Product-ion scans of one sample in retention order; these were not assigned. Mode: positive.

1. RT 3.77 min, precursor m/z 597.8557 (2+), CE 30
mass       INTENSITY
131.0703   62
133.0859   1000
137.0597   67
155.0699   94
177.1120   194
195.1231   88
199.0967   51
239.1493   87
283.1762   61
287.1478   41

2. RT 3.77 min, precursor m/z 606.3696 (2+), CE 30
mass       INTENSITY
131.0702   66
133.0859   1000
137.0599   68
155.0705   82
175.0965   54
177.1120   242
195.1223   95
199.0966   58
239.1487   84
283.1747   62

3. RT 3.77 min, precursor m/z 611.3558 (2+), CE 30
mass       INTENSITY
131.0702   62
133.0859   1000
134.0895   46
137.0597   98
155.0703   126
177.1120   198
195.1228   61
199.0969   68
243.1226   48
287.1500   47

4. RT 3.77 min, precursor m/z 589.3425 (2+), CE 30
mass       INTENSITY
131.0705   62
133.0859   1000
134.0892   134
137.0596   85
155.0698   81
177.1120   191
195.1227   47
199.0963   39
239.1489   47
243.1231   42

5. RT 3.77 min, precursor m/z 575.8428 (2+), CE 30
mass       INTENSITY
131.0704   67
133.0859   1000
134.0892   67
137.0594   66
155.0702   88
177.1118   201
195.1223   71
239.1486   72
243.1225   55
283.1747   60

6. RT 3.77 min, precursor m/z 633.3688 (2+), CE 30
mass       INTENSITY
133.0858   1000
134.0891   45
137.0593   72
155.0704   111
175.0959   48
177.1121   170
195.1220   59
199.0970   46
243.1225   57
331.1754   41

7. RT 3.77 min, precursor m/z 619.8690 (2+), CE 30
mass       INTENSITY
131.0702   60
133.0858   1000
137.0594   73
155.0702   110
177.1120   224
195.1233   80
199.0961   77
239.1488   81
243.1226   60
283.1754   56

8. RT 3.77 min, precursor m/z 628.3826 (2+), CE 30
mass       INTENSITY
131.0700   77
133.0858   1000
137.0595   71
155.0700   84
177.1120   229
195.1227   85
199.0966   58
239.1487   85
283.1750   75
287.1481   63

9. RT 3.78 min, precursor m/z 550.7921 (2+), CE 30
mass       INTENSITY
136.0755   212
155.0813   103
183.1492   145
213.0869   151
217.1333   132
230.1133   1000
235.1442   161
263.1394   94
337.2235   400
365.2187   261

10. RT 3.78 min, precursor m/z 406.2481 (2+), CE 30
mass       INTENSITY
87.0439    104
89.0596    1000
90.0629    35
102.0674   242
124.0805   119
131.0702   29
133.0858   555
146.0934   42
155.0994   29
177.1120   105

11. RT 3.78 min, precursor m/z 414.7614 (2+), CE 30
mass       INTENSITY
87.0440    112
89.0597    1000
90.0630    38
102.0675   186
124.0806   115
133.0859   663
134.0899   27
146.0936   55
155.0990   59
177.1121   160

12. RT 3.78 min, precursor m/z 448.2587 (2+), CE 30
mass       INTENSITY
99.0440    367
100.0522   75
111.0441   225
122.0649   244
129.0546   86
131.0700   111
133.0858   1000
144.0779   160
155.0701   170
177.1116   185

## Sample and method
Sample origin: Lacticaseibacillus casei
Instrument: Thermo Orbitrap Exploris 120
Run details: method: positive ion mode, reversed phase; genotype: evolved strain; treatment: hydrogen peroxide oxidative stress; medium: MRS; material: bacterial cells; time: 2 hours; dose: 1.5 mM
Data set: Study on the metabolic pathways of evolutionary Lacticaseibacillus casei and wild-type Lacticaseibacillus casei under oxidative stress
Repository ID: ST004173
